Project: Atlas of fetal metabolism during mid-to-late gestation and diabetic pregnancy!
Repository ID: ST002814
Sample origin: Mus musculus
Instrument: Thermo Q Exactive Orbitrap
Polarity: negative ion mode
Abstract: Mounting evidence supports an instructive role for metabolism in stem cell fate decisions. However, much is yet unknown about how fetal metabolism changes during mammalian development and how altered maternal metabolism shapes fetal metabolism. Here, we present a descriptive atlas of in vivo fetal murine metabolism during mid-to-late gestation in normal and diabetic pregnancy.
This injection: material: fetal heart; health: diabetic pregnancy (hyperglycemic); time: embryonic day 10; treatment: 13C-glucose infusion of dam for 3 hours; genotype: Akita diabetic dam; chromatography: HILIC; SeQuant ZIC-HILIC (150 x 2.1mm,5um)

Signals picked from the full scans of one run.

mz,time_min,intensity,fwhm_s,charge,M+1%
254.9130,11.03,5.7e4,53,-,-
251.0414,11.03,4.5e4,21,-,-
336.8875,11.03,2.7e4,36,-,-
207.0147,11.03,2.6e4,21,-,-
276.8951,11.03,2.3e4,46,-,-
189.0726,11.03,1.7e4,18,-,-
428.0168,11.03,1.7e4,43,-,-
330.9017,11.03,1.5e4,46,-,-
205.0503,11.03,1.4e4,25,-,-
232.9022,11.03,1.4e4,39,-,-
316.8883,11.03,1.4e4,39,-,-
227.0704,11.03,1.3e4,21,-,-
145.9489,11.03,1.3e4,60,-,-
195.0506,11.03,1.2e4,43,-,-
271.0226,11.03,1.1e4,18,-,-
158.9431,11.09,1.5e5,67,-,-
308.0575,11.09,1.0e5,81,-,-
136.9611,11.09,9.0e4,71,-,-
170.9961,11.09,7.3e4,105,-,-
176.9353,11.09,6.3e4,50,-,-
154.9645,11.09,4.9e4,21,-,-
238.9102,11.09,4.5e4,49,-,-
232.9244,11.09,4.4e4,74,-,-
205.0347,11.09,3.8e4,25,-,-
305.0479,11.09,3.3e4,21,-,-
174.9539,11.09,2.8e4,74,-,-
236.9212,11.09,2.5e4,61,-,-
179.0093,11.09,2.1e4,21,-,-
214.9391,11.09,2.1e4,67,-,-
195.9917,11.09,1.7e4,32,-,-
274.9065,11.09,1.6e4,53,-,-
330.0393,11.09,1.5e4,57,-,-
406.0346,11.09,1.4e4,39,-,-
251.0291,11.09,1.2e4,14,-,-
356.8608,11.09,1.1e4,28,-,-
183.0037,11.16,3.3e5,18,1,7
139.0139,11.16,3.0e5,18,1,5
304.0787,11.16,1.2e5,18,-,-
154.9463,11.16,4.5e4,74,-,-
260.8923,11.16,4.1e4,46,-,-
198.9175,11.16,3.9e4,63,-,-
174.9172,11.16,3.4e4,64,-,-
240.8898,11.16,2.4e4,61,-,-
481.9769,11.16,2.0e4,29,-,-
95.0239,11.16,2.0e4,21,-,-
203.0190,11.16,2.0e4,25,-,-
230.9042,11.16,1.5e4,57,-,-
272.0189,11.16,1.4e4,71,-,-
343.0634,11.16,1.3e4,29,-,-
330.9137,11.16,1.3e4,54,-,-
300.8849,11.16,1.1e4,40,-,-
224.9154,11.21,8.2e4,61,-,-
152.9261,11.21,8.1e4,71,-,-
139.9979,11.21,7.5e4,22,-,-
136.9485,11.21,7.2e4,71,1,12
220.8993,11.21,2.9e4,49,-,-
338.9886,11.21,2.4e4,50,-,-
167.9434,11.21,2.2e4,64,-,-
280.8733,11.21,1.8e4,50,-,-
238.8975,11.21,1.8e4,40,-,-
187.1197,11.21,1.6e4,18,-,-
278.8904,11.21,1.5e4,50,-,-
326.0607,11.21,1.4e4,14,-,-
223.9945,11.21,1.2e4,18,-,-
156.9480,11.21,1.2e4,60,-,-
236.8736,11.21,1.1e4,21,-,-
182.9877,11.27,9.1e4,39,-,-
176.9413,11.27,6.4e4,67,1,15
235.9534,11.27,6.0e4,39,-,-
180.9515,11.27,4.1e4,71,-,-
134.9244,11.27,2.4e4,60,-,-
244.9057,11.27,1.9e4,54,-,-
216.9808,11.27,1.6e4,29,-,-
408.8909,11.27,1.6e4,78,-,-
328.8794,11.27,1.2e4,18,-,-
161.0083,11.33,2.8e5,18,-,-
192.9190,11.33,8.0e4,64,-,-
422.0876,11.33,5.3e4,18,-,-
286.0133,11.33,5.0e4,53,-,-
258.8917,11.33,3.6e4,61,-,-
159.1130,11.33,2.9e4,25,-,-
304.0610,11.33,2.6e4,18,-,-
231.9996,11.33,2.2e4,21,-,-
279.0729,11.33,1.8e4,15,-,-
242.9138,11.33,1.6e4,57,-,-
294.8681,11.33,1.4e4,53,-,-
313.9309,11.33,1.4e4,32,-,-
210.9171,11.33,1.4e4,60,-,-
416.8342,11.33,1.4e4,25,-,-
95.0040,11.33,1.3e4,142,-,-
276.8664,11.33,1.3e4,32,-,-
216.9154,11.33,1.3e4,50,-,-
234.9260,11.33,1.2e4,78,-,-
222.9147,11.39,6.6e4,68,-,-
173.9568,11.39,4.2e4,53,-,-
117.0396,11.39,2.8e4,348,-,-
264.9084,11.39,2.7e4,57,-,-
223.0242,11.39,2.2e4,21,-,-
307.9953,11.39,2.1e4,61,-,-
282.9063,11.39,1.3e4,50,-,-
188.9539,11.39,1.3e4,54,-,-
258.9032,11.39,1.3e4,40,-,-
142.9622,11.39,1.2e4,50,-,-
234.9323,11.39,1.1e4,50,-,-
198.0150,11.45,1.0e5,21,-,-
228.9317,11.45,4.9e4,60,-,-
180.9574,11.45,4.9e4,64,-,-
126.0298,11.45,3.9e4,21,-,-
246.9298,11.45,2.6e4,57,-,-
189.0036,11.45,2.1e4,18,-,-
178.0251,11.45,2.0e4,18,-,-
312.9030,11.45,1.3e4,71,-,-
182.9820,11.45,1.2e4,21,-,-
116.9818,11.51,2.4e4,29,-,-
156.0293,11.51,1.6e4,22,-,-
386.0336,11.57,2.9e4,22,-,-
222.0153,11.57,2.6e4,21,-,-
204.0046,11.57,1.5e4,18,-,-
150.9372,11.57,1.2e4,64,-,-
240.8706,11.63,2.4e5,18,-,-
129.0182,11.63,1.9e5,18,-,-
238.8699,11.63,1.6e5,18,-,-
237.8710,11.63,1.6e5,18,-,-
234.8720,11.63,1.4e5,18,-,-
173.0083,11.63,1.2e5,29,-,-
601.0101,11.63,1.0e5,21,1,29
239.8713,11.63,9.7e4,18,-,-
242.8727,11.63,8.8e4,18,-,-
582.0366,11.63,8.0e4,18,1,33
162.8925,11.63,8.0e4,18,-,-
585.0470,11.63,6.8e4,18,-,-
160.8917,11.63,5.1e4,18,-,-
159.8930,11.63,5.0e4,18,-,-
156.8939,11.63,4.7e4,22,-,-
622.9926,11.63,4.5e4,18,-,-
289.0101,11.63,4.4e4,21,-,-
225.0038,11.63,3.9e4,18,-,-
161.8931,11.63,3.4e4,18,-,-
318.8481,11.63,3.3e4,18,-,-
316.8476,11.63,2.7e4,21,-,-
158.8923,11.63,2.5e4,25,-,-
698.9869,11.63,2.3e4,18,-,-
312.8490,11.63,2.3e4,18,-,-
315.8484,11.63,2.2e4,18,-,-
179.0206,11.63,1.8e4,15,-,-
616.9780,11.63,1.7e4,15,-,-
182.0090,11.63,1.6e4,14,-,-
252.0150,11.63,1.2e4,21,-,-
182.8980,11.69,1.0e5,22,-,-
236.8701,11.69,9.2e4,18,-,-
163.9981,11.69,8.3e4,21,-,-
182.9298,11.69,5.4e4,41,-,-
127.0138,11.69,4.8e4,22,-,-
184.8932,11.69,3.5e4,29,-,-
164.8945,11.69,3.2e4,18,-,-
197.0087,11.69,2.6e4,22,-,-
225.9991,11.69,1.8e4,18,-,-
402.9949,11.69,1.7e4,18,-,-
94.9547,11.69,1.6e4,84,-,-
314.8479,11.69,1.6e4,18,-,-
235.0246,11.69,1.4e4,15,-,-
113.0233,11.69,1.4e4,167,-,-
262.8527,11.69,1.3e4,18,-,-
190.9183,11.69,1.2e4,57,-,-
356.8975,11.75,3.1e4,115,-,-
400.8612,11.75,1.7e4,46,-,-
222.9994,11.75,1.5e4,38,-,-
182.9248,11.75,1.2e4,21,-,-
156.0041,11.81,1.7e5,21,-,-
184.9879,11.81,4.2e4,56,-,-
112.0141,11.81,2.9e4,25,-,-
521.9831,11.81,2.0e4,34,-,-
323.1459,11.87,9.9e4,24,1,16
94.9918,11.87,9.0e4,67,-,-
360.8690,11.87,2.8e4,53,-,-
345.1279,11.87,1.8e4,24,-,-
485.1987,11.87,1.8e4,21,-,-
207.9881,11.87,1.5e4,25,-,-
378.8792,11.87,1.5e4,179,-,-
338.8864,11.92,1.8e4,97,-,-
272.8833,11.98,4.9e4,62,-,-
243.0811,11.98,4.0e4,27,-,-
351.0097,11.98,1.9e4,38,-,-
321.0145,11.98,1.6e4,31,-,-
327.0318,11.98,1.5e4,20,-,-
141.0183,11.98,1.3e4,122,-,-
343.0348,11.98,1.2e4,14,-,-
265.0572,12.04,1.9e5,24,1,6
185.0899,12.04,1.6e5,27,-,-
319.0633,12.04,1.3e5,20,-,-
203.0882,12.04,1.1e5,27,-,-
182.9341,12.04,1.1e5,32,-,-
219.0659,12.04,1.0e5,27,-,-
278.9206,12.04,5.9e4,108,-,-
285.0381,12.04,5.7e4,27,-,-
195.9052,12.04,5.1e4,51,-,-
241.0860,12.04,4.6e4,24,-,-
287.0391,12.04,4.6e4,27,-,-
345.0596,12.04,3.5e4,27,-,-
251.0625,12.04,3.4e4,27,-,-
